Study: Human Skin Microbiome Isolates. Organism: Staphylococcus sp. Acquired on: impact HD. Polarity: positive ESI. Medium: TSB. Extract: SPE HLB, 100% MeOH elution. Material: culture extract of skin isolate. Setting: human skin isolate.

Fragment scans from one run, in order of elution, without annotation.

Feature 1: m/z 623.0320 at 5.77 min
(287.9351) 4 / (289.9308) 7 / (290.9154) 5 / (291.9254) 5
(331.9422) 11 / (351.9499) 9 / (353.9451) 5 / (393.9630) 23
(395.9597) 4 / (413.9700) 15 / (415.9661) 13 / (455.9813) 19
(457.9799) 7 / (475.9892) 20 / (477.9849) 38 / (540.0033) 100
(541.0051) 11 / (558.0148) 33 / (623.0309) 99

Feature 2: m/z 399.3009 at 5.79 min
(283.2487) 14 / (297.2628) 7 / (311.2837) 18 / (312.2854) 5
(397.1786) 8 / (399.3006) 100

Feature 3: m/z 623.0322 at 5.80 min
(269.9223) 5 / (289.9310) 7 / (331.9429) 11 / (351.9509) 8
(353.9446) 4 / (393.9632) 23 / (413.9709) 12 / (415.9655) 12
(455.9830) 17 / (457.9781) 6 / (475.9895) 19 / (477.9847) 35
(540.0038) 100 / (541.0051) 9 / (558.0142) 30 / (623.0312) 98

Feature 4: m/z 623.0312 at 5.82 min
(269.9222) 6 / (287.9339) 5 / (289.9316) 9 / (290.9143) 4
(291.9253) 4 / (329.9474) 4 / (331.9434) 12 / (333.9398) 4
(351.9503) 8 / (353.9461) 4 / (393.9630) 23 / (413.9707) 13
(415.9670) 15 / (455.9820) 21 / (457.9786) 6 / (475.9901) 24
(477.9860) 38 / (540.0041) 100 / (541.0062) 10 / (558.0150) 31
(623.0325) 85

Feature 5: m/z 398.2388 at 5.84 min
(283.2484) 6 / (311.2843) 100 / (312.2851) 17 / (398.2396) 26

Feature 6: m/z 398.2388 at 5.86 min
(120.0538) 5 / (283.2550) 6 / (311.2825) 100 / (312.2859) 15
(398.2379) 22

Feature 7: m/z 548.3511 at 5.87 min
(211.1291) 9 / (229.1359) 10 / (494.0088) 5 / (545.3624) 25
(546.3436) 6 / (546.3801) 9 / (546.4920) 17 / (548.3505) 100

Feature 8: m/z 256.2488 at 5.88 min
(74.0275) 3 / (88.0429) 10 / (95.0553) 3 / (102.0618) 10
(116.0805) 4 / (130.0959) 3 / (130.9749) 3 / (144.1150) 3
(256.2491) 100

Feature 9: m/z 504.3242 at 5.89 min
(501.3362) 13 / (502.3413) 8 / (504.3255) 100

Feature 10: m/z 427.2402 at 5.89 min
(188.9933) 3 / (301.1343) 4 / (311.2830) 100 / (312.2866) 17
(427.2374) 16

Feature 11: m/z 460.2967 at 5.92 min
(133.0597) 11 / (299.0469) 9 / (316.2246) 7 / (339.3139) 12
(350.1857) 16 / (352.2065) 10 / (457.3078) 46 / (458.1670) 7
(458.3142) 14 / (460.2948) 100

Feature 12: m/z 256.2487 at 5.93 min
(88.0438) 13 / (102.0612) 21 / (114.0612) 5 / (116.0785) 10
(186.1658) 6 / (256.2482) 100

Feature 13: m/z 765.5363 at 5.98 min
(437.1906) 2 / (438.1916) 1 / (762.4633) 1 / (763.4257) 1
(765.5360) 100

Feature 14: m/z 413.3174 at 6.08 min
(119.0565) 2 / (311.2836) 15 / (312.2852) 5 / (313.2833) 2
(413.3176) 100

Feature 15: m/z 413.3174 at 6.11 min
(311.2835) 11 / (312.2851) 2 / (413.3170) 100

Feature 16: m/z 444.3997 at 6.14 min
(132.0796) 6 / (301.1028) 5 / (311.2837) 100 / (312.2859) 36

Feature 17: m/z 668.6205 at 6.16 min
(83.0514) 4 / (85.0695) 3 / (95.0533) 3 / (97.0701) 7
(109.0713) 4 / (123.0904) 5 / (283.2497) 95 / (284.2560) 23
(311.2832) 100 / (312.2869) 23 / (495.4386) 50 / (496.4454) 17
(497.4427) 4 / (510.4579) 4 / (531.4413) 4 / (665.4463) 4
(666.3925) 3 / (668.6202) 30

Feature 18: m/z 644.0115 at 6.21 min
(283.2528) 11 / (641.4102) 100 / (642.4136) 59 / (644.0191) 5

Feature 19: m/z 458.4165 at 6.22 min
(315.1422) 4 / (339.3163) 100 / (340.3193) 26 / (455.2738) 7
(456.2746) 8 / (458.4140) 11

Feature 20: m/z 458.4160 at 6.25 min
(339.3159) 100 / (340.3190) 34 / (341.3225) 7 / (455.2661) 8
(455.3280) 8 / (456.3347) 4 / (458.4158) 15

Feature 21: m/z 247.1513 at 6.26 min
(83.0274) 6 / (107.0309) 5 / (120.0517) 16 / (124.0605) 100
(125.0651) 9 / (148.0626) 27 / (153.0417) 4 / (154.0501) 12
(165.0898) 9

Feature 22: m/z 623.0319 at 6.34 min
(269.9219) 4 / (289.9298) 6 / (331.9435) 12 / (351.9518) 9
(352.9372) 4 / (353.9462) 5 / (393.9637) 26 / (413.9702) 16
(415.9660) 16 / (455.9837) 16 / (457.9774) 6 / (475.9893) 22
(477.9852) 35 / (478.9845) 4 / (540.0039) 98 / (541.0085) 10
(558.0147) 35 / (623.0319) 100

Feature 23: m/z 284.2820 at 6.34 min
(81.0378) 2 / (83.0527) 3 / (88.0444) 9 / (97.0339) 4
(102.0610) 12 / (116.0773) 5 / (125.0674) 3 / (144.1131) 3
(158.1277) 3 / (284.2823) 100

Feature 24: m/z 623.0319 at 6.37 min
(269.9235) 5 / (287.9335) 4 / (289.9301) 6 / (291.9268) 5
(331.9441) 10 / (351.9510) 8 / (353.9462) 5 / (393.9623) 19
(395.9609) 5 / (413.9701) 14 / (415.9650) 14 / (455.9830) 20
(457.9786) 8 / (475.9905) 25 / (477.9851) 38 / (540.0042) 100
(541.0076) 9 / (558.0141) 31 / (623.0316) 95

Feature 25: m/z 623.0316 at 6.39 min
(269.9221) 6 / (289.9302) 8 / (329.9479) 4 / (331.9429) 10
(333.9393) 5 / (351.9507) 9 / (353.9461) 6 / (373.9562) 5
(393.9626) 22 / (395.9596) 5 / (413.9701) 17 / (415.9664) 16
(455.9828) 19 / (457.9801) 6 / (475.9890) 23 / (477.9854) 39
(540.0036) 97 / (541.0049) 9 / (558.0155) 29 / (623.0324) 100

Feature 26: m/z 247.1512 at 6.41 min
(98.0287) 3 / (107.0320) 5 / (120.0525) 13 / (124.0596) 100
(125.0603) 7 / (148.0644) 20 / (149.0694) 4 / (154.0520) 8
(165.0901) 11

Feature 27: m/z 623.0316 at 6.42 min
(289.9309) 7 / (291.9273) 4 / (331.9435) 12 / (351.9502) 9
(353.9455) 4 / (373.9562) 4 / (393.9644) 24 / (413.9705) 14
(415.9670) 16 / (455.9834) 20 / (457.9807) 5 / (475.9907) 20
(477.9861) 34 / (540.0050) 100 / (541.0078) 11 / (558.0157) 32
(623.0328) 96

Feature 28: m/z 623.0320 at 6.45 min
(269.9227) 4 / (287.9351) 5 / (289.9316) 6 / (290.9147) 5
(331.9440) 12 / (333.9390) 4 / (351.9511) 10 / (353.9470) 4
(373.9563) 4 / (393.9641) 24 / (413.9706) 16 / (415.9667) 15
(455.9826) 16 / (457.9808) 6 / (475.9908) 22 / (477.9851) 40
(540.0042) 100 / (541.0059) 11 / (558.0154) 29 / (623.0326) 98

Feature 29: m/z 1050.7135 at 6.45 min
(227.1591) 20 / (229.1013) 13 / (342.1917) 29 / (352.2401) 16
(370.2517) 17 / (455.2829) 49 / (456.2838) 14 / (465.3282) 17
(483.3384) 27 / (568.3709) 21 / (578.4155) 13 / (586.3789) 13
(596.4275) 28 / (597.4318) 14 / (699.4661) 100 / (700.4676) 35
(709.5134) 17 / (711.4521) 11 / (824.5384) 11 / (937.6262) 22
(1032.7034) 14 / (1050.7117) 71

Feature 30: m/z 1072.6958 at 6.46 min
(711.4150) 1 / (1072.6951) 100

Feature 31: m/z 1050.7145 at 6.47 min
(86.0642) 20 / (199.1605) 18 / (227.1585) 30 / (245.1684) 18
(342.1925) 49 / (352.2372) 22 / (370.2538) 20 / (455.2822) 62
(456.2837) 17 / (465.3288) 25 / (473.2908) 14 / (483.3388) 43
(568.3676) 25 / (578.4147) 19 / (586.3790) 17 / (596.4294) 34
(699.4653) 100 / (700.4696) 42 / (709.5131) 20 / (937.6311) 28
(1032.7009) 16 / (1050.7141) 78

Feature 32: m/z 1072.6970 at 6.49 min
(1072.6960) 100 / (1072.8938) 1

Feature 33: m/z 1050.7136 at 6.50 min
(227.1586) 42 / (229.1015) 24 / (342.1962) 45 / (352.2391) 30
(370.2508) 24 / (409.2736) 15 / (455.2816) 68 / (456.2874) 20
(465.3277) 28 / (473.2923) 17 / (483.3398) 38 / (568.3712) 23
(578.4135) 17 / (586.3792) 14 / (596.4262) 43 / (597.4302) 15
(699.4674) 100 / (700.4697) 35 / (709.5128) 20 / (824.5385) 14
(937.6266) 23 / (1050.7103) 89

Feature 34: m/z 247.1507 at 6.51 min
(70.0301) 5 / (83.0273) 9 / (98.0287) 6 / (107.0319) 7
(120.0518) 13 / (124.0595) 100 / (125.0651) 7 / (148.0621) 34
(153.0418) 4 / (154.0514) 9 / (165.0889) 15

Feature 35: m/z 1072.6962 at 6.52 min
(1072.6940) 100

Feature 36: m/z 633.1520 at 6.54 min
(223.0495) 2 / (224.0477) 1 / (225.0359) 3 / (299.0520) 1
(355.0606) 1 / (356.0596) 2 / (357.0551) 4 / (358.0562) 2
(361.0207) 1 / (631.4459) 2 / (633.1493) 100

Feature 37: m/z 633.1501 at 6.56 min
(73.0127) 1 / (223.0446) 2 / (224.0476) 2 / (225.0284) 1
(225.0487) 1 / (227.0255) 1 / (284.9973) 1 / (286.9949) 1
(299.0474) 1 / (300.0532) 2 / (301.0521) 1 / (343.0103) 1
(355.0613) 2 / (356.0595) 2 / (357.0594) 3 / (358.0544) 1
(361.0149) 1 / (373.0894) 1 / (495.4382) 1 / (630.3930) 1
(631.4672) 1 / (633.1493) 100

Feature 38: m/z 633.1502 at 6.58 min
(73.0128) 1 / (223.0489) 2 / (224.0426) 1 / (225.0371) 2
(266.9911) 1 / (281.0402) 1 / (284.9970) 2 / (286.9953) 3
(299.0475) 2 / (300.0544) 1 / (301.0456) 2 / (355.0620) 2
(356.0575) 2 / (357.0564) 5 / (358.0587) 1 / (359.0235) 1
(361.0180) 3 / (373.0952) 1 / (631.4144) 1 / (631.4500) 1
(631.4956) 1 / (633.1500) 100

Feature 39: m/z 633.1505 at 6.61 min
(73.0120) 2 / (149.0251) 2 / (223.0508) 3 / (225.0278) 2
(242.8319) 2 / (266.9805) 2 / (284.9947) 2 / (285.9981) 2
(286.9956) 5 / (300.0500) 2 / (301.0474) 3 / (334.2232) 2
(355.0636) 4 / (356.0721) 2 / (357.0597) 8 / (358.0627) 2
(631.4179) 2 / (633.1495) 100

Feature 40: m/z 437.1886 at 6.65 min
(229.1392) 12 / (235.1124) 4 / (301.1013) 5 / (435.2014) 4
(437.1887) 100

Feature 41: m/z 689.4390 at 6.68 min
(95.0555) 4 / (109.0723) 8 / (120.9376) 5 / (163.9845) 13
(194.9828) 100 / (309.2670) 7 / (495.4373) 20 / (496.4388) 10
(521.4548) 7 / (523.4697) 8 / (524.4722) 4 / (535.4739) 12
(536.4772) 6 / (545.4509) 4 / (546.4517) 6 / (549.4844) 23
(550.4886) 9 / (643.4363) 6 / (686.4485) 26 / (686.9531) 6
(687.4526) 8 / (689.4304) 14

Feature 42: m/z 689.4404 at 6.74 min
(95.0542) 7 / (109.0719) 3 / (121.0739) 4 / (163.9855) 10
(194.9832) 100 / (195.9863) 5 / (268.2467) 3 / (299.2497) 4
(495.4362) 17 / (496.4397) 4 / (521.4571) 7 / (523.4648) 5
(535.4666) 9 / (536.4851) 3 / (545.4510) 6 / (546.4594) 3
(549.4858) 23 / (550.4864) 4 / (643.4314) 3 / (686.4440) 13
(687.4596) 5 / (689.4369) 11

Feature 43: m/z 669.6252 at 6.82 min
(97.0713) 4 / (123.0886) 4 / (283.2491) 100 / (284.2502) 13
(297.2661) 3 / (311.2832) 93 / (312.2872) 14 / (495.4362) 30
(496.4422) 12 / (525.4759) 8 / (667.4942) 4 / (669.6180) 9

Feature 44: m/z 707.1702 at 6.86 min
(137.1033) 2 / (194.9836) 9 / (223.0499) 2 / (282.0463) 1
(297.0695) 2 / (301.0482) 2 / (311.2829) 2 / (355.0654) 2
(356.0620) 3 / (357.0600) 3 / (359.0133) 2 / (361.0137) 1
(373.0934) 2 / (431.0808) 2 / (509.4570) 3 / (510.4565) 2
(523.4722) 3 / (549.4827) 2 / (673.3722) 2 / (704.4551) 1
(705.4925) 2 / (707.1697) 100

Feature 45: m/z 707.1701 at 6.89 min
(194.9836) 3 / (198.9553) 1 / (223.0435) 3 / (284.9944) 1
(285.9962) 1 / (299.0513) 1 / (300.0558) 1 / (301.0459) 1
(311.2843) 1 / (355.0562) 3 / (356.0594) 2 / (357.0611) 5
(358.0620) 1 / (359.0244) 1 / (360.0226) 3 / (361.0171) 4
(510.4453) 1 / (523.4696) 1 / (549.4857) 2 / (704.4612) 1
(705.4650) 2 / (707.1697) 100

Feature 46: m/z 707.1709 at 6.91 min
(194.9825) 3 / (223.0467) 2 / (225.0417) 1 / (283.0315) 1
(284.9969) 3 / (285.9995) 1 / (286.9946) 2 / (299.0512) 3
(300.0497) 1 / (301.0473) 2 / (343.0028) 1 / (355.0601) 3
(356.0586) 3 / (357.0591) 4 / (359.0204) 2 / (360.0197) 2
(361.0161) 3 / (431.0821) 1 / (509.4510) 1 / (510.4554) 1
(549.4957) 1 / (707.1697) 100

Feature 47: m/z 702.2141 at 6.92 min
(194.9829) 54 / (223.0467) 33 / (224.0479) 8 / (225.0260) 19
(281.0368) 14 / (284.9975) 41 / (285.9987) 19 / (299.0498) 61
(300.0539) 15 / (301.0475) 9 / (341.0079) 17 / (355.0610) 100
(356.0626) 29 / (357.0580) 15 / (359.0200) 53 / (360.0239) 17
(361.0209) 9 / (371.0940) 18 / (372.0952) 9 / (429.0820) 21
(509.4526) 10 / (523.4683) 10

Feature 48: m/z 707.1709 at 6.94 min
(194.9829) 7 / (198.9561) 2 / (223.0441) 2 / (224.0464) 1
(225.0407) 2 / (281.0405) 2 / (285.9955) 1 / (286.9969) 2
(299.0517) 3 / (300.0474) 2 / (301.0461) 2 / (355.0586) 4
(356.0648) 3 / (357.0595) 4 / (358.0640) 1 / (359.0207) 3
(360.0144) 1 / (361.0194) 3 / (431.0816) 2 / (509.4616) 1
(705.5056) 1 / (707.1703) 100

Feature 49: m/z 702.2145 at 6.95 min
(194.9829) 100 / (223.0465) 29 / (225.0256) 10 / (281.0364) 10
(284.9981) 22 / (297.0690) 13 / (299.0493) 40 / (301.0420) 9
(341.0146) 9 / (355.0596) 57 / (356.0649) 26 / (357.0577) 23
(358.0648) 9 / (359.0169) 27 / (360.0190) 14 / (361.0211) 8
(371.0914) 13 / (429.0837) 15 / (430.0869) 8 / (509.4543) 21
(510.4604) 9 / (545.4532) 9

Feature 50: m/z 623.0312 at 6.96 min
(125.9645) 5 / (269.9224) 5 / (287.9351) 4 / (289.9302) 8
(290.9160) 4 / (311.9358) 4 / (331.9437) 12 / (333.9388) 4
(351.9496) 10 / (353.9467) 4 / (373.9562) 5 / (393.9629) 23
(413.9710) 15 / (415.9659) 15 / (455.9827) 20 / (457.9790) 8
(475.9893) 23 / (477.9850) 38 / (540.0037) 100 / (541.0077) 10
(558.0147) 34 / (623.0312) 95

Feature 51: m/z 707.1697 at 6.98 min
(184.8688) 4 / (194.9834) 30 / (198.9538) 5 / (301.0497) 5
(311.2783) 7 / (315.2070) 5 / (509.4539) 13 / (510.4563) 14
(523.4708) 10 / (549.4881) 13 / (550.4860) 8 / (551.3244) 7
(704.4761) 5 / (705.3961) 7 / (705.4835) 12 / (705.5534) 5
(707.1711) 100

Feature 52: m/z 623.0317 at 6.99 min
(125.9644) 4 / (287.9353) 4 / (289.9315) 7 / (290.9152) 5
(309.9402) 4 / (329.9470) 4 / (331.9443) 13 / (333.9409) 4
(351.9499) 9 / (373.9557) 5 / (393.9639) 26 / (395.9604) 5
(413.9698) 17 / (415.9662) 14 / (455.9823) 20 / (457.9775) 7
(475.9897) 24 / (477.9850) 37 / (540.0038) 100 / (541.0044) 10
(558.0149) 32 / (623.0313) 94

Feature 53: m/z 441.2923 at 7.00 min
(70.0312) 6 / (229.1407) 13 / (315.1470) 24 / (316.1486) 5
(326.1986) 9 / (438.1915) 12 / (439.1915) 6 / (441.2911) 100

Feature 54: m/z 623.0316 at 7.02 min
(287.9360) 4 / (289.9320) 7 / (290.9143) 4 / (291.9277) 5
(331.9426) 12 / (333.9398) 4 / (351.9507) 12 / (353.9458) 5
(393.9634) 23 / (395.9604) 4 / (413.9702) 15 / (415.9647) 15
(455.9823) 20 / (457.9808) 6 / (475.9886) 23 / (477.9855) 37
(540.0035) 100 / (541.0070) 11 / (558.0146) 31 / (623.0317) 91

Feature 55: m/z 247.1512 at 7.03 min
(83.0274) 7 / (98.0295) 3 / (107.0305) 5 / (120.0538) 5
(124.0599) 100 / (125.0638) 6 / (148.0623) 30 / (154.0515) 5
(165.0913) 14 / (189.0904) 4

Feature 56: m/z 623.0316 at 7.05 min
(289.9316) 7 / (291.9260) 5 / (331.9435) 11 / (351.9520) 8
(353.9464) 5 / (373.9561) 5 / (393.9634) 25 / (395.9599) 5
(413.9691) 12 / (415.9655) 14 / (455.9833) 18 / (457.9787) 5
(475.9893) 20 / (477.9843) 37 / (540.0036) 96 / (541.0067) 9
(558.0156) 32 / (623.0321) 100

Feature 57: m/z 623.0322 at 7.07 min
(125.9644) 4 / (269.9240) 5 / (287.9356) 5 / (289.9295) 8
(290.9164) 6 / (291.9262) 6 / (329.9484) 5 / (331.9439) 14
(351.9496) 9 / (353.9458) 5 / (393.9643) 25 / (395.9588) 5
(413.9703) 15 / (415.9672) 16 / (455.9830) 22 / (457.9789) 6
(475.9896) 25 / (477.9852) 39 / (540.0036) 100 / (541.0076) 10
(558.0157) 33 / (623.0312) 91

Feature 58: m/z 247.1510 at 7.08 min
(83.0277) 3 / (107.0309) 9 / (124.0596) 100 / (125.0621) 9
(148.0635) 28 / (149.0604) 3 / (154.0504) 6 / (165.0905) 12
(189.0924) 7

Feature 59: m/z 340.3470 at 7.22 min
(88.0441) 4 / (97.0343) 4 / (97.0705) 5 / (102.0622) 4
(123.0886) 4 / (130.0953) 5 / (256.2485) 9 / (322.3061) 4
(338.2736) 13 / (340.3472) 100

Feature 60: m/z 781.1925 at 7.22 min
(149.0214) 2 / (167.0318) 2 / (198.9541) 2 / (223.0454) 3
(224.0475) 2 / (225.0387) 2 / (283.0359) 2 / (299.0519) 4
(301.0497) 3 / (355.0600) 7 / (356.0630) 3 / (357.0587) 8
(358.0608) 3 / (359.0156) 4 / (360.0201) 2 / (361.0123) 3
(371.0890) 2 / (372.0885) 2 / (373.0870) 3 / (431.0787) 3
(725.4312) 2 / (781.1912) 100
